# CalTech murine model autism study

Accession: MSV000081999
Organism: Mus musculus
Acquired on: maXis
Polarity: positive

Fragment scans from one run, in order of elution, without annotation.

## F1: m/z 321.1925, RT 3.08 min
1) 137.020   103
2) 137.047   456
3) 160.083   54
4) 191.055   81
5) 194.986   64
6) 200.053   54
7) 209.065   511
8) 210.071   94
9) 214.026   58
10) 255.095   56
11) 273.988   62
12) 302.153   71
13) 319.103   66
14) 321.193   999

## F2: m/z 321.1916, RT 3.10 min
1) 137.044   629
2) 160.036   69
3) 162.009   50
4) 191.056   81
5) 192.043   52
6) 202.068   58
7) 209.066   706
8) 210.071   61
9) 263.054   81
10) 277.125   58
11) 277.214   52
12) 319.165   88
13) 319.227   67
14) 321.193   999

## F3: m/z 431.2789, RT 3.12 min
1) 157.103   41
2) 178.060   41
3) 191.042   44
4) 204.113   51
5) 286.054   42
6) 287.205   49
7) 309.066   49
8) 313.975   59
9) 351.186   42
10) 363.658   63
11) 393.014   42
12) 415.141   42
13) 429.278   47
14) 431.277   999

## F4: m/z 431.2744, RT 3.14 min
1) 82.945   110
2) 227.059   118
3) 269.743   103
4) 289.011   95
5) 295.000   92
6) 299.145   95
7) 344.171   107
8) 358.315   121
9) 360.984   121
10) 369.072   99
11) 375.288   140
12) 387.971   92
13) 398.326   107
14) 431.275   999

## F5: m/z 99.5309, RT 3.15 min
1) 87.003   999
2) 90.948   126
3) 96.008   562

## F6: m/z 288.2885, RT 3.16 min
1) 106.083   85
2) 107.090   71
3) 143.093   91
4) 159.010   57
5) 181.048   131
6) 206.033   94
7) 227.202   185
8) 242.150   71
9) 242.249   57
10) 250.974   71
11) 258.045   68
12) 267.017   79
13) 277.175   77
14) 288.291   999

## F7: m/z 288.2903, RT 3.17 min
1) 123.110   89
2) 139.086   83
3) 181.048   86
4) 190.895   73
5) 193.020   70
6) 223.057   93
7) 224.124   105
8) 233.112   99
9) 244.026   70
10) 244.167   70
11) 245.037   73
12) 248.986   102
13) 261.146   73
14) 288.291   999

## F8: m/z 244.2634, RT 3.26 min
1) 115.948   25
2) 124.085   42
3) 149.010   42
4) 156.061   91
5) 180.988   61
6) 202.178   72
7) 209.949   51
8) 238.928   55
9) 244.265   999

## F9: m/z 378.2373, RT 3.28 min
1) 96.079   43
2) 133.097   66
3) 150.985   43
4) 229.104   47
5) 245.223   115
6) 247.130   54
7) 262.254   999
8) 263.264   126
9) 268.007   66
10) 280.126   57
11) 322.206   43
12) 339.150   43
13) 340.121   56
14) 378.236   142

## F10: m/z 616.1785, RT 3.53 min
1) 307.250   47
2) 350.883   44
3) 458.533   47
4) 497.131   87
5) 498.150   301
6) 499.395   41
7) 507.249   41
8) 508.094   46
9) 555.060   46
10) 557.169   448
11) 558.159   101
12) 559.174   54
13) 614.183   94
14) 616.177   999

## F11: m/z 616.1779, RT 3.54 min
1) 135.004   35
2) 358.923   48
3) 480.920   33
4) 497.147   74
5) 498.153   216
6) 499.151   45
7) 555.177   87
8) 556.155   53
9) 557.161   293
10) 558.164   102
11) 559.164   93
12) 597.975   34
13) 614.179   142
14) 616.177   999

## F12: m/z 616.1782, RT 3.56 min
1) 187.017   26
2) 193.157   24
3) 285.185   25
4) 368.902   34
5) 485.008   26
6) 497.144   29
7) 498.146   138
8) 515.934   36
9) 557.168   233
10) 558.161   81
11) 559.171   40
12) 567.942   29
13) 614.176   67
14) 616.178   999

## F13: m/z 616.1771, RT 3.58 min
1) 184.955   47
2) 261.972   50
3) 339.041   61
4) 437.197   203
5) 438.195   72
6) 489.140   53
7) 497.535   53
8) 498.149   307
9) 499.166   60
10) 527.166   57
11) 557.165   567
12) 558.157   164
13) 614.182   124
14) 616.176   999

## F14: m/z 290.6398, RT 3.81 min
1) 86.093   369
2) 104.107   315
3) 112.990   453
4) 162.943   315
5) 184.075   999
6) 193.053   292
7) 198.965   753
8) 224.806   292
9) 240.102   430
10) 244.020   315
11) 254.997   430
12) 258.044   453
13) 282.131   384
14) 282.866   330

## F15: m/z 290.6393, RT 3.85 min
1) 80.946   325
2) 90.977   362
3) 121.019   475
4) 124.999   450
5) 140.019   350
6) 166.938   387
7) 171.960   375
8) 184.073   999
9) 233.102   350
10) 240.098   350
11) 244.027   375
12) 260.977   337
13) 266.046   400
14) 280.034   425

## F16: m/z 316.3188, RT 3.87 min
1) 106.085   61
2) 130.998   57
3) 204.034   70
4) 206.000   66
5) 237.213   61
6) 240.102   59
7) 242.942   55
8) 244.929   53
9) 245.140   50
10) 258.917   50
11) 270.115   50
12) 286.138   66
13) 292.906   53
14) 316.317   999

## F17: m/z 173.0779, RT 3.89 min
1) 131.926   61
2) 131.992   30
3) 132.004   30
4) 140.031   46
5) 140.937   25
6) 150.015   106
7) 167.954   36
8) 173.079   999

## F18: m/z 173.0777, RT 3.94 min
1) 114.092   56
2) 115.074   46
3) 130.058   37
4) 131.928   22
5) 132.009   66
6) 137.018   41
7) 137.954   29
8) 150.014   146
9) 167.020   29
10) 167.951   54
11) 173.078   999

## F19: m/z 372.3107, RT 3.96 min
1) 85.029   328
2) 97.098   52
3) 111.081   52
4) 115.082   58
5) 242.022   50
6) 252.093   56
7) 266.130   54
8) 284.142   68
9) 288.974   52
10) 293.073   56
11) 313.240   80
12) 315.229   58
13) 325.160   60
14) 372.314   999

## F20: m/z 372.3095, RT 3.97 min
1) 80.947   28
2) 85.027   172
3) 144.098   17
4) 197.983   24
5) 206.838   19
6) 210.928   18
7) 264.260   17
8) 277.955   20
9) 278.952   16
10) 305.036   27
11) 313.240   33
12) 337.135   16
13) 355.186   16
14) 372.312   999

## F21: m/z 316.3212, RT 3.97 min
1) 83.045   61
2) 149.135   59
3) 209.080   38
4) 214.771   44
5) 223.064   40
6) 224.972   59
7) 225.041   51
8) 226.045   42
9) 254.918   39
10) 296.295   81
11) 298.309   69
12) 304.816   39
13) 314.376   46
14) 316.321   999

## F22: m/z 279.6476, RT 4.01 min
1) 104.105   144
2) 125.000   288
3) 136.930   284
4) 150.026   280
5) 181.026   220
6) 184.073   999
7) 190.965   160
8) 193.128   320
9) 216.979   140
10) 240.098   616
11) 241.099   144
12) 248.020   156
13) 250.111   176
14) 258.043   316

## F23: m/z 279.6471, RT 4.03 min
1) 86.097   274
2) 104.108   216
3) 125.000   642
4) 136.929   270
5) 139.029   213
6) 180.960   155
7) 184.074   772
8) 198.966   249
9) 216.979   270
10) 235.167   162
11) 240.098   999
12) 241.104   166
13) 263.164   234
14) 263.237   166

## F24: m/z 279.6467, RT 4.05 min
1) 104.112   129
2) 123.122   111
3) 125.000   435
4) 144.028   111
5) 167.140   97
6) 172.951   279
7) 184.074   372
8) 216.983   178
9) 240.098   999
10) 241.099   115
11) 250.028   115
12) 250.097   139
13) 257.042   97
14) 271.127   118

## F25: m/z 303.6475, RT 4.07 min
1) 104.106   205
2) 124.998   263
3) 131.086   194
4) 136.932   221
5) 166.061   186
6) 172.950   213
7) 180.956   163
8) 184.073   829
9) 185.078   178
10) 216.983   209
11) 240.099   999
12) 265.103   159
13) 284.296   151
14) 295.138   163

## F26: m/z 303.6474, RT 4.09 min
1) 104.105   142
2) 110.979   121
3) 125.002   218
4) 136.930   138
5) 139.036   133
6) 181.024   138
7) 184.072   999
8) 185.070   174
9) 210.973   214
10) 228.986   129
11) 240.101   967
12) 241.100   243
13) 258.045   178
14) 271.083   138

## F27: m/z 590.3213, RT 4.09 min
1) 86.095   54
2) 104.109   80
3) 146.980   422
4) 265.065   56
5) 385.274   146
6) 407.247   43
7) 408.261   44
8) 531.241   172
9) 532.249   61
10) 533.253   42
11) 587.320   135
12) 587.819   69
13) 588.324   50
14) 590.323   999

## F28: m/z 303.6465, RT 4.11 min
1) 93.068   349
2) 136.928   349
3) 167.044   279
4) 184.073   709
5) 192.966   267
6) 226.014   349
7) 228.986   534
8) 238.066   523
9) 240.101   999
10) 244.991   290
11) 254.997   302
12) 265.178   314
13) 278.961   325
14) 283.122   337

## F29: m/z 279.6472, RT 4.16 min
1) 104.107   361
2) 112.989   412
3) 118.918   142
4) 124.994   142
5) 130.999   144
6) 154.943   162
7) 162.945   147
8) 167.044   142
9) 184.073   999
10) 190.966   186
11) 198.963   164
12) 216.982   234
13) 240.098   265
14) 258.039   123

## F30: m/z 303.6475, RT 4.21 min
1) 81.070   202
2) 93.071   373
3) 104.106   587
4) 118.920   210
5) 125.002   171
6) 128.062   210
7) 167.037   167
8) 172.951   163
9) 181.026   225
10) 184.075   999
11) 198.964   311
12) 216.977   323
13) 228.978   218
14) 240.100   960

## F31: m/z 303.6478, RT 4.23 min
1) 104.108   647
2) 118.921   155
3) 131.004   267
4) 167.020   115
5) 181.029   158
6) 184.072   999
7) 192.960   152
8) 198.970   128
9) 208.148   176
10) 210.882   134
11) 216.976   291
12) 228.976   240
13) 240.101   313
14) 244.033   137

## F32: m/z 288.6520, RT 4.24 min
1) 91.053   298
2) 95.086   170
3) 113.973   159
4) 181.030   202
5) 184.073   999
6) 185.162   149
7) 196.927   175
8) 206.924   175
9) 208.941   159
10) 240.099   510
11) 253.135   154
12) 259.956   191
13) 274.013   202
14) 281.040   213

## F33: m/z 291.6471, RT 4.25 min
1) 79.054   412
2) 93.069   375
3) 104.107   412
4) 118.924   387
5) 170.045   437
6) 172.960   437
7) 181.034   437
8) 184.068   674
9) 190.965   400
10) 192.041   362
11) 210.975   362
12) 228.974   687
13) 244.030   999
14) 250.073   375

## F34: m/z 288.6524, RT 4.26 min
1) 104.105   226
2) 124.998   631
3) 128.066   174
4) 184.073   533
5) 227.202   438
6) 240.097   999
7) 252.960   250
8) 255.993   278
9) 256.049   174
10) 277.169   160
11) 282.122   165
12) 285.809   184
13) 286.161   250
14) 287.135   212

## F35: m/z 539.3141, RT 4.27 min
1) 86.094   144
2) 104.106   688
3) 125.001   85
4) 146.983   100
5) 184.073   999
6) 337.278   64
7) 439.223   60
8) 473.195   43
9) 483.248   867
10) 484.251   176
11) 503.185   60
12) 511.764   51
13) 526.323   78
14) 539.317   841

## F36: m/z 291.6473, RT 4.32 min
1) 104.106   979
2) 137.099   336
3) 166.060   296
4) 180.959   877
5) 184.072   999
6) 198.966   347
7) 203.187   285
8) 208.003   326
9) 240.098   398
10) 241.103   347
11) 254.991   265
12) 258.035   336
13) 258.738   367
14) 277.097   265

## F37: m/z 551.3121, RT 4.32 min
1) 104.108   365
2) 136.934   99
3) 184.074   204
4) 198.960   84
5) 240.099   187
6) 290.939   56
7) 313.272   118
8) 367.190   65
9) 380.213   64
10) 459.199   56
11) 473.224   92
12) 503.190   80
13) 507.245   116
14) 551.317   999

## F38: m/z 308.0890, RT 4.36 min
1) 93.037   354
2) 121.033   419
3) 125.000   634
4) 183.103   440
5) 184.064   774
6) 240.099   462
7) 243.031   301
8) 265.135   333
9) 268.155   526
10) 274.045   354
11) 277.154   430
12) 285.079   999
13) 286.163   537
14) 303.079   451

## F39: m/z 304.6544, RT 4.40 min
1) 112.994   353
2) 121.013   341
3) 172.950   548
4) 180.959   767
5) 184.074   780
6) 184.158   463
7) 198.964   560
8) 199.107   341
9) 224.094   365
10) 227.225   341
11) 228.979   731
12) 231.966   341
13) 240.100   999
14) 272.040   341

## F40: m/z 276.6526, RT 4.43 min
1) 86.099   404
2) 95.086   340
3) 104.103   266
4) 112.988   659
5) 136.928   436
6) 154.939   712
7) 162.944   404
8) 184.074   999
9) 198.972   308
10) 220.981   340
11) 229.991   425
12) 255.999   872
13) 256.117   276
14) 268.146   393

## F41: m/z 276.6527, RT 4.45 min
1) 104.104   289
2) 118.917   430
3) 131.000   307
4) 136.929   386
5) 162.947   394
6) 184.073   999
7) 213.816   289
8) 216.979   464
9) 244.017   631
10) 256.003   464
11) 257.272   289
12) 259.041   289
13) 268.142   359
14) 274.015   473

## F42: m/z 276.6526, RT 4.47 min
1) 104.106   450
2) 139.034   329
3) 142.066   373
4) 154.939   395
5) 162.943   527
6) 178.045   340
7) 184.072   999
8) 199.974   417
9) 252.954   351
10) 255.997   450
11) 257.250   417
12) 265.126   329
13) 270.896   450
14) 274.010   549

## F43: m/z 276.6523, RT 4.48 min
1) 85.102   327
2) 104.112   274
3) 148.035   274
4) 149.021   407
5) 162.947   283
6) 163.004   248
7) 184.072   999
8) 228.979   318
9) 240.099   327
10) 256.001   398
11) 258.148   310
12) 264.159   292
13) 268.145   495
14) 274.844   274

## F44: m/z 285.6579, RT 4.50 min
1) 112.989   237
2) 118.923   587
3) 136.932   288
4) 172.949   371
5) 176.933   381
6) 184.076   999
7) 184.963   371
8) 210.963   247
9) 246.185   247
10) 246.996   360
11) 270.755   422
12) 274.137   299
13) 277.153   566
14) 277.275   278

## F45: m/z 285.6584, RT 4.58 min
1) 85.099   267
2) 104.107   181
3) 106.037   267
4) 113.062   284
5) 130.992   284
6) 167.047   233
7) 180.957   224
8) 184.071   431
9) 193.969   198
10) 228.968   344
11) 267.202   198
12) 269.142   233
13) 276.864   310
14) 277.154   999

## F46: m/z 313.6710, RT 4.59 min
1) 104.098   267
2) 131.000   218
3) 150.019   179
4) 184.076   199
5) 216.978   165
6) 228.980   228
7) 239.030   175
8) 240.100   189
9) 255.991   160
10) 267.982   155
11) 277.155   689
12) 286.158   325
13) 295.199   165
14) 313.670   999

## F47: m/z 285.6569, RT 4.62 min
1) 86.096   680
2) 112.987   458
3) 154.945   389
4) 167.043   930
5) 184.075   500
6) 184.970   402
7) 198.977   486
8) 216.989   541
9) 229.985   402
10) 240.101   416
11) 247.965   375
12) 268.312   402
13) 276.840   708
14) 277.166   999

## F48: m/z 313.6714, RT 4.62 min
1) 184.072   415
2) 184.949   109
3) 198.967   173
4) 268.150   222
5) 273.111   147
6) 277.152   392
7) 279.157   109
8) 280.153   109
9) 280.951   128
10) 286.131   207
11) 286.157   185
12) 287.174   151
13) 287.923   109
14) 313.670   999

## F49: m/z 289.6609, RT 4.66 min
1) 90.973   321
2) 104.109   738
3) 148.050   523
4) 151.142   297
5) 167.045   428
6) 227.202   820
7) 240.106   619
8) 246.992   416
9) 252.088   309
10) 271.766   369
11) 277.158   714
12) 280.117   380
13) 286.158   999
14) 288.155   345

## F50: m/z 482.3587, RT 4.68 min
1) 104.106   233
2) 105.110   24
3) 124.999   43
4) 158.015   18
5) 166.060   25
6) 184.075   97
7) 189.158   17
8) 333.098   28
9) 339.287   74
10) 386.680   17
11) 405.847   23
12) 462.300   22
13) 480.306   140
14) 482.359   999

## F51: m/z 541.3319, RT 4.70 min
1) 86.095   61
2) 104.107   572
3) 146.979   188
4) 162.947   49
5) 184.074   169
6) 273.007   52
7) 296.942   49
8) 339.288   143
9) 340.291   55
10) 485.262   999
11) 486.266   145
12) 504.346   112
13) 510.008   47
14) 541.330   961

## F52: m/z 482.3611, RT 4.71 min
1) 84.062   47
2) 104.106   351
3) 125.000   78
4) 173.076   33
5) 184.076   252
6) 240.098   72
7) 298.316   35
8) 339.302   126
9) 346.810   32
10) 351.914   38
11) 443.872   35
12) 462.301   54
13) 480.342   232
14) 482.362   999

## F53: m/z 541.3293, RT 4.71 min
1) 86.094   98
2) 104.106   783
3) 146.982   117
4) 184.073   301
5) 258.048   60
6) 278.936   73
7) 339.291   237
8) 340.295   67
9) 485.262   999
10) 486.266   170
11) 504.351   89
12) 507.502   73
13) 510.013   70
14) 541.332   745

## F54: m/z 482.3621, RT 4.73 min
1) 104.107   354
2) 124.996   53
3) 184.074   470
4) 185.081   74
5) 240.094   52
6) 304.080   55
7) 313.301   52
8) 339.292   136
9) 340.158   71
10) 340.297   55
11) 360.153   66
12) 480.300   165
13) 480.341   402
14) 482.362   999

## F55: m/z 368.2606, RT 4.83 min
1) 190.869   524
2) 199.113   547
3) 212.915   761
4) 242.185   714
5) 254.881   571
6) 298.051   571
7) 298.179   690
8) 325.018   547
9) 327.240   999
10) 346.017   642
11) 346.320   809
12) 347.901   642
13) 352.114   690
14) 352.956   595

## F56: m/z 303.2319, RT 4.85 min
1) 81.068   116
2) 105.074   86
3) 129.072   107
4) 131.085   108
5) 145.100   106
6) 167.113   83
7) 173.095   88
8) 189.160   76
9) 197.132   86
10) 241.194   91
11) 281.148   82
12) 285.219   80
13) 290.162   78
14) 303.231   999

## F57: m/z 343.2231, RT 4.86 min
1) 143.042   84
2) 163.075   91
3) 175.020   74
4) 195.062   88
5) 200.981   88
6) 210.942   123
7) 294.961   91
8) 302.145   123
9) 303.229   154
10) 324.652   102
11) 325.207   130
12) 331.220   112
13) 339.215   77
14) 343.222   999

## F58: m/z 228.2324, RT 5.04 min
1) 84.057   149
2) 165.926   120
3) 171.092   108
4) 177.010   100
5) 181.013   104
6) 181.954   95
7) 185.083   182
8) 186.032   83
9) 197.069   108
10) 204.967   220
11) 205.013   245
12) 206.113   141
13) 216.061   95
14) 228.234   999

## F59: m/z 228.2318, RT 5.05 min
1) 96.988   43
2) 102.004   59
3) 102.094   69
4) 115.038   63
5) 128.985   45
6) 164.971   55
7) 177.020   45
8) 186.924   49
9) 186.951   65
10) 194.972   45
11) 205.011   69
12) 205.994   55
13) 209.062   45
14) 228.233   999

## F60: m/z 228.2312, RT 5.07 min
1) 88.076   54
2) 109.064   47
3) 115.038   38
4) 137.133   61
5) 141.004   56
6) 142.948   40
7) 168.914   43
8) 177.021   31
9) 180.074   83
10) 191.033   90
11) 208.947   52
12) 208.964   56
13) 228.234   999

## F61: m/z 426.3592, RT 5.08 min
1) 85.031   124
2) 86.029   59
3) 185.029   61
4) 199.911   59
5) 227.134   69
6) 290.356   92
7) 305.155   63
8) 339.894   75
9) 367.949   69
10) 369.198   59
11) 379.186   54
12) 424.171   52
13) 424.254   59
14) 426.359   999

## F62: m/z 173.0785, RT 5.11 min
1) 131.935   106
2) 132.004   41
3) 134.061   20
4) 149.943   124
5) 150.012   160
6) 155.972   20
7) 165.983   39
8) 173.077   999

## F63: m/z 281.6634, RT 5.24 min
1) 118.919   321
2) 121.022   309
3) 128.109   285
4) 131.000   666
5) 136.932   345
6) 139.027   345
7) 165.031   380
8) 180.959   357
9) 185.082   321
10) 216.980   440
11) 225.043   297
12) 240.097   999
13) 241.892   297
14) 243.129   309

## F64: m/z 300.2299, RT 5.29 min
1) 131.000   94
2) 182.984   109
3) 184.073   131
4) 194.977   101
5) 195.023   112
6) 210.934   101
7) 228.984   135
8) 233.068   123
9) 240.114   187
10) 253.040   146
11) 263.237   90
12) 265.248   97
13) 280.242   109
14) 300.229   999

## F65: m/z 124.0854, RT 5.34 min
1) 84.934   90
2) 107.059   58
3) 124.087   999

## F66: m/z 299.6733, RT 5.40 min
1) 139.108   219
2) 149.011   228
3) 172.952   561
4) 184.027   238
5) 184.073   999
6) 190.966   533
7) 268.126   247
8) 281.881   323
9) 282.172   361
10) 284.906   228
11) 291.120   247
12) 291.167   361
13) 291.249   323
14) 296.049   276

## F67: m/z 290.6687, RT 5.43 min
1) 104.107   483
2) 116.985   234
3) 131.005   379
4) 136.931   177
5) 154.938   338
6) 176.911   387
7) 184.074   999
8) 196.933   210
9) 198.968   628
10) 229.241   201
11) 244.026   387
12) 252.956   185
13) 274.015   201
14) 282.159   475

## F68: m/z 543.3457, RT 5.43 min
1) 86.095   100
2) 104.106   661
3) 124.999   35
4) 146.981   119
5) 180.958   43
6) 184.074   58
7) 216.980   37
8) 341.307   191
9) 443.254   35
10) 487.279   840
11) 488.283   176
12) 506.360   97
13) 513.809   53
14) 543.346   999

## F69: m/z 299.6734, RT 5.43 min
1) 84.082   241
2) 103.075   223
3) 118.920   285
4) 121.021   223
5) 180.956   410
6) 184.072   999
7) 194.979   223
8) 216.979   437
9) 226.015   259
10) 240.099   268
11) 251.123   223
12) 282.155   294
13) 291.175   419
14) 299.677   464

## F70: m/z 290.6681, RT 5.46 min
1) 85.103   394
2) 118.921   999
3) 121.007   368
4) 149.011   421
5) 154.942   394
6) 164.982   368
7) 166.062   276
8) 169.045   407
9) 172.948   302
10) 210.969   329
11) 214.059   342
12) 215.019   289
13) 240.104   394
14) 281.840   394

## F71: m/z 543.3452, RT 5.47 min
1) 86.094   112
2) 104.107   692
3) 105.107   42
4) 146.981   140
5) 184.072   121
6) 216.979   39
7) 341.307   99
8) 342.305   68
9) 487.279   853
10) 488.282   192
11) 506.358   72
12) 507.360   41
13) 513.808   80
14) 543.346   999

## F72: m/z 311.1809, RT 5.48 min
1) 173.001   266
2) 184.072   411
3) 252.952   306
4) 256.001   999
5) 258.002   306
6) 270.273   258
7) 270.961   379
8) 274.008   387
9) 290.337   242
10) 298.672   370
11) 298.871   290
12) 301.165   226
13) 303.242   266
14) 307.666   749

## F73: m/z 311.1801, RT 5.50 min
1) 96.991   535
2) 120.059   642
3) 123.081   607
4) 194.934   642
5) 197.962   696
6) 214.941   713
7) 234.927   553
8) 239.181   589
9) 256.005   553
10) 290.897   749
11) 292.164   535
12) 299.156   999
13) 300.173   892
14) 309.126   624

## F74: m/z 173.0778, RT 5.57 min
1) 84.931   60
2) 124.038   91
3) 131.927   113
4) 131.950   43
5) 140.032   60
6) 149.939   108
7) 150.014   55
8) 150.980   41
9) 163.975   58
10) 173.077   999

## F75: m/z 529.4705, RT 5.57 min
1) 104.106   134
2) 105.109   58
3) 106.110   39
4) 125.003   36
5) 184.074   380
6) 185.077   162
7) 186.076   76
8) 242.091   35
9) 276.231   999
10) 277.237   219
11) 508.364   85
12) 526.310   45
13) 526.378   655
14) 527.380   317

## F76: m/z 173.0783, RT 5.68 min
1) 130.061   72
2) 131.030   42
3) 149.938   133
4) 150.012   232
5) 151.018   53
6) 157.997   84
7) 173.078   999

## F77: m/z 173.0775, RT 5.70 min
1) 90.902   80
2) 104.007   64
3) 130.934   57
4) 131.926   47
5) 132.002   57
6) 138.966   75
7) 140.950   49
8) 149.874   35
9) 149.939   104
10) 150.016   40
11) 173.078   999

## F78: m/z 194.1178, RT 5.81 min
1) 129.979   92
2) 132.926   69
3) 133.087   99
4) 148.973   69
5) 149.010   80
6) 154.093   88
7) 159.008   88
8) 164.982   61
9) 169.988   76
10) 170.957   240
11) 175.151   122
12) 177.019   137
13) 188.970   111
14) 194.115   999

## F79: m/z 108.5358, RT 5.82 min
1) 86.006   118
2) 87.507   135
3) 88.014   139
4) 88.116   49
5) 89.509   118
6) 96.511   151
7) 97.515   139
8) 98.512   999

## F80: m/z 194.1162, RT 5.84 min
1) 80.949   100
2) 107.074   96
3) 131.976   48
4) 133.083   88
5) 135.031   70
6) 135.046   247
7) 136.052   147
8) 154.965   100
9) 165.041   74
10) 170.959   66
11) 177.003   173
12) 177.025   88
13) 177.116   118
14) 194.117   999

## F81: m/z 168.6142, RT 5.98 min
1) 130.015   905
2) 133.093   468
3) 134.106   749
4) 137.879   343
5) 140.947   843
6) 142.984   999
7) 158.996   687

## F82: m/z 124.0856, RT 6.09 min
1) 99.944   45
2) 121.960   71
3) 124.089   999

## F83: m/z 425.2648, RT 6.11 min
1) 123.053   111
2) 177.007   99
3) 195.995   103
4) 228.062   111
5) 236.928   124
6) 252.839   99
7) 314.199   103
8) 331.115   99
9) 361.087   107
10) 373.231   103
11) 376.876   140
12) 381.051   116
13) 422.363   107
14) 425.269   999

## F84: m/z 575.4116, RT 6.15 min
1) 307.028   87
2) 316.899   45
3) 318.000   56
4) 322.955   76
5) 343.056   51
6) 412.658   56
7) 478.323   49
8) 481.112   48
9) 488.898   49
10) 512.875   48
11) 537.888   45
12) 572.452   64
13) 573.586   87
14) 575.412   999

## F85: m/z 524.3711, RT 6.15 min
1) 104.105   126
2) 133.081   383
3) 181.029   130
4) 184.073   787
5) 193.892   106
6) 203.008   151
7) 285.986   118
8) 296.939   122
9) 307.010   114
10) 347.874   167
11) 486.179   135
12) 507.489   122
13) 521.340   204
14) 524.373   999

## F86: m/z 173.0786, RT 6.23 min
1) 130.060   77
2) 131.057   87
3) 149.939   87
4) 150.014   97
5) 155.971   77
6) 161.950   130
7) 173.077   999

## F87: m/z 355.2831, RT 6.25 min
1) 107.086   107
2) 119.086   182
3) 145.103   166
4) 147.114   194
5) 175.153   111
6) 245.218   214
7) 263.235   785
8) 264.243   290
9) 268.150   115
10) 290.139   115
11) 317.104   115
12) 332.317   123
13) 337.280   365
14) 355.287   999

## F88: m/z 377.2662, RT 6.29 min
1) 124.999   41
2) 177.034   40
3) 195.124   47
4) 227.206   37
5) 242.113   69
6) 245.171   36
7) 264.275   45
8) 267.157   43
9) 286.114   56
10) 319.720   45
11) 325.055   37
12) 330.152   77
13) 341.173   107
14) 377.263   999

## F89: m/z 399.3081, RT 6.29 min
1) 101.001   97
2) 134.999   111
3) 188.162   153
4) 296.289   130
5) 311.295   125
6) 331.219   106
7) 354.375   102
8) 356.975   97
9) 359.194   106
10) 364.700   166
11) 367.143   92
12) 367.745   111
13) 382.299   97
14) 399.306   999

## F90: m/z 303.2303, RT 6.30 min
1) 121.097   124
2) 131.092   97
3) 133.093   114
4) 135.116   104
5) 151.096   97
6) 161.130   178
7) 172.953   94
8) 195.136   127
9) 203.150   164
10) 212.236   101
11) 220.137   94
12) 221.110   101
13) 262.179   101
14) 303.233   999

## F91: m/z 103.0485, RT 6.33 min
1) 79.016   99
2) 88.023   999
3) 97.028   317
4) 100.033   79
